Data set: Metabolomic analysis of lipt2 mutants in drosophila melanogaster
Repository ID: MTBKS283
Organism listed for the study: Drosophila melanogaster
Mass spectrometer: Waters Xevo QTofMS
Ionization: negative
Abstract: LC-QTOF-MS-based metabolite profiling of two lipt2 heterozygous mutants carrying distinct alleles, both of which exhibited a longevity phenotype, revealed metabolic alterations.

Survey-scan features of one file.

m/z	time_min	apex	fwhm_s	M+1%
205.161	14.50	3.1e2	3	-
267.162	14.50	3.6e1	4	-
295.225	14.50	3.1e1	5	-
408.276	14.51	3.7e3	3	28
819.569	14.51	6.0e1	4	-
441.254	14.51	5.1e1	3	-
595.293	14.52	3.2e2	4	39
248.979	14.52	2.4e1	8	-
132.943	14.53	3.4e1	5	-
384.277	14.54	1.4e3	4	26
473.353	14.54	4.0e2	3	33
459.338	14.54	3.1e2	3	27
325.189	14.54	1.4e2	4	30
545.284	14.54	7.8e1	4	53
484.193	14.54	3.6e1	6	-
520.273	14.54	2.5e1	3	-
225.185	14.56	2.8e2	4	-
213.187	14.56	5.4e1	6	-
507.275	14.56	2.3e1	4	-
410.292	14.58	1.8e3	3	27
510.221	14.58	1.4e2	2	-
230.867	14.58	4.1e1	10	-
424.246	14.58	2.3e1	4	-
340.200	14.58	2.1e1	4	-
223.028	14.58	2.0e1	4	-
571.299	14.59	3.2e1	7	45
328.220	14.59	1.8e1	8	-
597.309	14.60	1.5e2	4	32
522.281	14.61	4.9e1	7	-
239.202	14.63	3.3e1	3	-
564.330	14.63	2.5e1	3	-
227.201	14.64	1.4e3	4	12
476.277	14.64	1.7e2	6	-
578.347	14.64	3.5e1	6	-
277.218	14.65	4.0e2	3	18
412.311	14.65	1.9e2	3	30
476.282	14.65	1.8e2	6	28
279.230	14.65	2.7e1	5	-
609.330	14.66	1.9e1	3	-
253.217	14.67	9.9e2	3	19
307.229	14.68	4.3e2	3	20
241.217	14.70	2.1e2	3	-
279.232	14.71	4.4e3	4	23
452.279	14.71	4.5e2	4	-
279.526	14.71	3.0e2	3	-
559.478	14.71	1.7e2	2	-
478.297	14.73	2.0e2	4	27
255.232	14.77	1.0e4	3	15
511.476	14.77	5.0e2	4	-
301.238	14.77	2.1e2	4	-
323.220	14.77	1.2e2	4	-
533.456	14.77	1.0e2	3	-
128.950	14.77	7.1e1	6	-
132.945	14.77	6.0e1	10	-
102.932	14.77	4.9e1	8	-
101.117	14.77	1.8e1	3	-
537.490	14.78	1.9e2	4	-
284.270	14.78	3.5e1	7	-
281.248	14.79	2.8e3	3	23
563.507	14.79	7.1e1	3	-
349.235	14.79	4.9e1	3	-
585.499	14.79	2.9e1	4	-
663.380	14.79	1.9e1	5	-
367.243	14.79	1.8e1	8	-
269.250	14.81	3.9e2	3	16
197.004	14.81	1.6e1	13	-
377.269	14.82	5.8e1	10	-
391.289	14.84	7.5e1	16	-
654.400	14.84	2.8e1	2	-
283.263	14.87	9.5e3	4	22
100.933	14.87	1.4e3	5	13
567.538	14.87	9.0e2	3	-
351.254	14.87	1.4e2	4	-
200.859	14.87	9.8e1	4	-
98.938	14.87	9.2e1	3	-
230.868	14.87	9.0e1	6	-
365.266	14.87	7.2e1	3	-
329.269	14.88	2.3e2	6	-
522.330	14.88	2.3e1	6	-
591.278	14.89	7.7e1	7	-
801.541	14.92	6.0e2	3	46
459.330	14.92	5.2e2	3	-
787.523	14.92	4.3e2	3	53
505.334	14.92	1.1e2	3	31
519.350	14.92	7.9e1	5	-
874.472	14.92	6.1e1	3	-
91.004	14.92	1.7e1	16	-
525.417	14.93	6.3e1	3	-
873.490	14.93	4.4e1	8	-
778.469	14.94	2.9e2	3	56
813.545	14.94	2.1e1	3	-
311.296	14.99	2.9e2	2	-
855.507	14.99	1.2e2	3	-
691.461	14.99	2.9e1	4	-
248.976	14.99	2.5e1	10	-
803.556	15.00	4.4e2	4	50
789.540	15.00	3.8e2	4	47
780.485	15.00	3.2e2	5	-
875.487	15.00	1.6e2	4	-
806.511	15.00	1.3e2	5	-
730.474	15.00	3.7e1	4	-
831.506	15.02	2.7e2	4	-
833.516	15.02	4.4e1	3	-
743.494	15.03	2.7e2	3	40
756.484	15.03	6.6e1	4	-
98.940	15.03	3.0e1	3	-
857.529	15.06	2.6e2	4	54
770.514	15.06	1.4e2	4	-
782.499	15.07	2.0e2	5	39
136.892	15.07	2.6e1	10	-
807.508	15.08	1.4e2	4	-
591.283	15.09	3.2e2	4	-
732.490	15.09	3.2e1	2	-
98.939	15.09	2.6e1	3	-
833.522	15.10	2.9e2	4	44
719.492	15.10	1.9e2	4	-
820.426	15.10	1.9e1	3	-
758.503	15.12	1.4e2	4	33
201.858	15.13	6.2e1	11	-
200.858	15.14	3.9e2	14	-
230.869	15.14	3.9e2	14	25
845.429	15.14	1.5e2	4	45
228.874	15.14	4.3e1	14	-
859.544	15.15	1.9e2	4	76
161.912	15.15	1.1e2	11	-
771.523	15.16	1.1e3	2	43
745.507	15.16	7.7e2	5	44
784.515	15.16	2.3e2	4	48
497.304	15.16	1.4e2	4	-
522.325	15.16	9.8e1	4	41
61.989	15.16	1.9e1	4	-
116.928	15.16	1.8e1	4	-
100.933	15.17	2.1e3	4	12
130.943	15.17	1.6e3	4	13
128.948	15.17	9.3e1	6	-
496.312	15.17	9.0e1	4	-
98.940	15.17	8.8e1	4	-
199.172	15.17	8.8e1	5	-
699.480	15.17	6.5e1	3	-
515.387	15.17	5.3e1	4	-
451.359	15.17	5.0e1	6	-
89.023	15.17	4.9e1	18	-
505.345	15.17	4.3e1	8	-
281.253	15.17	4.2e1	18	-
480.366	15.17	4.0e1	5	-
131.149	15.17	3.5e1	4	-
115.920	15.17	2.9e1	6	-
459.332	15.19	2.6e2	5	41
134.048	15.20	1.8e1	5	-
831.426	15.21	2.1e1	8	-
284.268	15.23	4.3e1	14	-
836.537	15.23	2.9e1	4	-
541.409	15.24	4.3e1	6	-
761.523	15.24	2.6e1	3	-
748.525	15.26	4.2e1	3	-
862.566	15.27	3.3e1	5	-
591.291	15.27	2.1e1	5	-
786.530	15.28	1.8e2	6	50
91.005	15.28	1.7e1	6	-
786.538	15.29	1.6e2	6	54
284.272	15.30	3.4e1	4	-
772.514	15.30	1.8e1	5	-
684.478	15.30	1.7e1	4	41
505.336	15.30	1.7e1	9	-
279.234	15.31	6.2e1	11	-
812.552	15.31	2.5e1	6	-
567.439	15.31	2.0e1	4	-
711.491	15.33	2.6e1	4	-
491.365	15.33	2.5e1	5	-
722.506	15.34	4.0e1	3	-
631.484	15.34	3.4e1	4	-
813.552	15.34	2.3e1	3	-
635.454	15.34	2.1e1	2	-
507.353	15.35	9.8e1	5	32
367.355	15.35	4.1e1	4	-
699.497	15.35	3.5e1	6	-
284.267	15.35	2.9e1	6	-
749.527	15.36	6.1e1	3	-
736.502	15.37	1.1e2	3	57
660.461	15.37	9.2e1	6	-
142.019	15.37	2.5e1	17	-
754.470	15.40	2.4e1	6	-
686.482	15.41	3.8e2	3	-
788.548	15.41	2.7e2	4	40
774.536	15.41	2.4e2	4	42
688.482	15.41	4.4e1	4	-
255.237	15.43	9.4e1	6	-
712.497	15.47	6.6e2	4	44
800.550	15.47	2.1e2	4	53
814.566	15.48	2.8e2	4	49
801.550	15.48	7.4e1	6	-
281.247	15.48	2.1e1	9	14
794.508	15.48	1.6e1	5	-
868.546	15.49	2.8e1	4	-
738.513	15.54	9.7e2	4	43
840.578	15.54	2.4e2	4	56
826.566	15.54	1.9e2	4	63
894.556	15.54	2.3e1	4	-
659.519	15.56	2.5e1	4	-
284.265	15.56	2.0e1	4	-
98.940	15.57	2.0e1	4	-
523.440	15.58	2.9e2	3	38
100.933	15.58	2.5e2	4	-
130.943	15.58	2.1e2	3	13
510.427	15.58	4.8e1	3	21
101.933	15.58	3.3e1	4	-
255.235	15.59	9.4e1	4	-
99.006	15.59	2.4e1	7	-
790.573	15.61	1.3e2	4	52
688.499	15.62	2.7e2	4	46
776.553	15.62	1.4e2	3	53
790.559	15.63	1.5e2	6	45
256.236	15.64	1.7e1	11	-
782.491	15.65	2.8e1	4	48
558.440	15.65	1.9e1	2	-
714.511	15.66	4.7e2	6	44
816.582	15.68	1.9e2	6	55
802.563	15.69	2.0e2	5	48
816.576	15.69	2.0e2	5	54
716.529	15.70	5.6e1	7	-
597.482	15.70	2.9e1	4	-
740.528	15.73	7.6e2	4	47
842.600	15.73	1.2e2	4	52
828.578	15.73	1.1e2	4	-
808.516	15.75	3.7e1	5	46
256.241	15.83	3.2e1	4	-
697.524	15.84	3.8e1	8	-
248.964	15.85	2.7e1	6	-
197.003	15.85	1.9e1	10	-
279.235	15.86	6.5e1	21	-
459.331	15.86	4.2e1	10	-
284.271	15.87	3.9e1	5	-
725.524	15.87	2.0e1	4	-
101.935	15.89	3.1e1	11	-
281.250	15.90	3.5e1	11	26
716.531	15.94	1.3e2	4	49
818.596	15.94	5.5e1	4	-
804.581	15.94	5.2e1	4	-
142.020	15.94	3.2e1	13	-
99.006	15.96	2.7e1	18	-
128.001	15.98	1.6e1	5	-
742.547	15.99	1.4e2	6	58
844.608	15.99	2.5e1	6	-
810.523	15.99	2.1e1	7	-
830.587	16.01	2.8e1	10	55
683.544	16.03	2.9e1	6	-
611.499	16.04	4.5e1	3	-
248.963	16.04	2.7e1	8	-
612.494	16.04	1.8e1	4	-
199.170	16.05	5.2e1	67	-
726.548	16.05	2.7e1	5	-
113.986	16.06	1.9e1	15	-
281.252	16.08	4.7e1	9	-
223.018	16.08	1.6e1	13	-
284.266	16.10	4.1e1	13	-
128.004	16.11	2.3e1	33	-
280.238	16.11	1.7e1	4	-
248.966	16.12	3.0e1	6	-
98.940	16.12	1.8e1	16	-
637.518	16.13	2.6e1	6	-
262.983	16.14	1.7e1	6	-
284.271	16.19	4.8e1	15	-
505.332	16.21	1.6e1	10	-
131.948	16.22	3.1e1	9	-
284.266	16.27	5.2e1	6	-
697.564	16.27	2.2e1	5	-
180.975	16.28	1.8e1	11	-
281.246	16.29	3.3e1	13	-
248.963	16.29	2.8e1	11	-
728.572	16.32	2.5e1	6	40
281.250	16.39	3.7e1	32	-
283.265	16.40	2.2e2	54	-
255.234	16.40	1.8e2	55	-
142.024	16.40	3.0e1	5	-
234.978	16.40	1.7e1	7	-
248.968	16.41	3.5e1	13	-
128.007	16.41	2.9e1	22	-
197.002	16.41	1.7e1	6	-
279.233	16.42	7.3e1	42	-
527.447	16.43	9.2e1	5	-
180.973	16.46	1.8e1	7	-
256.234	16.47	3.2e1	10	-
653.529	16.49	1.7e1	4	-
316.953	16.50	2.0e1	13	-
234.986	16.50	1.8e1	4	-
459.321	16.51	2.7e1	5	-
280.242	16.53	2.0e1	8	-
131.944	16.54	2.8e1	38	-
199.167	16.55	4.8e1	6	-
256.239	16.55	3.1e1	14	-
91.004	16.55	1.9e1	16	-
284.270	16.56	5.1e1	8	-
248.963	16.60	3.0e1	5	-
256.237	16.64	3.1e1	6	-
112.985	16.66	3.8e2	59	4
262.978	16.66	1.7e1	8	-
98.943	16.67	1.8e1	11	-
119.035	16.68	4.5e1	20	-
125.044	16.68	3.1e1	5	-
100.934	16.69	4.3e2	40	-
130.944	16.69	3.6e2	42	-
101.934	16.69	5.6e1	3	-
128.951	16.69	2.9e1	6	-
141.016	16.70	4.5e3	4	-
127.001	16.70	1.4e3	4	4
223.021	16.70	4.4e2	3	-
305.023	16.70	4.3e2	3	-
59.014	16.70	4.1e2	6	4
387.028	16.70	2.4e2	3	-
142.023	16.70	2.3e2	4	-
209.004	16.70	1.7e2	4	-
373.010	16.70	1.6e2	4	-
455.015	16.70	9.5e1	3	-
276.993	16.70	7.6e1	4	-
523.003	16.70	4.7e1	2	-
194.990	16.70	3.6e1	3	-
127.207	16.70	2.5e1	5	-
238.993	16.71	3.6e1	3	-
156.990	16.73	3.0e2	3	-
142.974	16.73	9.5e1	5	-
201.027	16.76	9.8e1	4	-
299.007	16.76	8.5e1	4	-
187.010	16.76	4.1e1	4	-
270.982	16.76	2.0e1	6	-
188.972	16.77	1.8e2	5	6
389.968	16.77	6.5e1	7	-
174.958	16.77	3.8e1	4	-
217.003	16.78	1.5e3	4	10
202.988	16.78	6.9e2	5	7
374.993	16.78	2.6e2	4	-
360.977	16.78	2.0e2	4	-
346.963	16.78	7.1e1	4	-
220.997	16.78	4.3e1	5	-
676.959	16.78	1.7e1	3	-
533.945	16.80	2.7e1	5	-
231.979	16.83	3.2e2	8	12
173.972	16.83	8.1e1	8	-
217.964	16.84	1.4e2	8	-
159.957	16.84	3.7e1	6	-
203.948	16.84	3.4e1	6	-
203.945	16.85	4.5e1	6	-
398.962	16.85	1.9e1	6	-
126.955	16.87	2.1e1	6	-
168.948	16.90	6.7e1	6	-
212.936	16.90	3.8e1	6	-
110.944	16.90	2.0e1	5	-
240.971	16.91	3.4e2	8	9
182.964	16.91	1.3e2	8	-
244.968	16.91	1.3e2	9	-
226.957	16.91	7.5e1	5	-
228.949	16.91	4.8e1	6	-
212.941	16.91	3.9e1	9	-
230.950	16.91	3.9e1	8	-
124.960	16.91	3.4e1	5	-
170.946	16.91	3.3e1	8	-
172.946	16.91	2.9e1	4	-
216.930	16.91	1.8e1	5	-
186.959	16.92	4.6e1	11	-
382.895	16.92	2.3e1	3	-
234.979	16.92	2.1e1	6	-
154.935	16.94	3.0e1	5	-
174.964	16.97	2.0e1	5	-
112.985	17.21	3.1e1	6	-
231.977	17.38	1.7e1	8	-
112.987	17.39	3.2e1	14	-
127.000	17.49	5.0e1	9	-
119.037	17.61	2.0e1	11	-
112.987	17.62	2.7e1	25	-
142.974	17.63	1.7e1	9	-
119.034	17.75	1.7e1	2	-
202.987	17.79	2.9e1	8	-
119.037	17.87	2.2e1	16	-
217.005	17.94	8.8e1	66	-
202.990	18.12	3.1e1	6	-
202.986	18.17	3.2e1	17	-
112.988	18.17	1.8e1	12	-
142.979	18.19	1.8e1	8	-
142.974	18.22	1.7e1	9	-
156.991	18.32	4.8e1	45	-
119.033	18.32	1.9e1	10	-
202.985	18.53	2.9e1	10	-
142.975	18.60	1.6e1	4	-
202.989	18.80	3.2e1	11	-
118.919	18.85	1.9e1	26	-
202.987	18.95	3.2e1	8	-
202.989	19.12	3.1e1	13	-
202.985	19.26	3.5e1	7	-
119.031	19.26	2.3e1	13	-
127.002	19.29	4.8e1	7	-
119.034	19.30	2.6e1	65	-
112.985	19.31	2.4e1	54	-
240.968	19.43	1.7e1	7	-
118.919	19.43	1.7e1	12	-
202.987	19.44	2.9e1	8	-
156.990	19.45	4.8e1	70	-
217.003	19.49	8.2e1	63	-
202.984	19.54	2.9e1	10	-
118.919	19.68	1.7e1	17	-
217.005	19.80	6.8e1	8	-
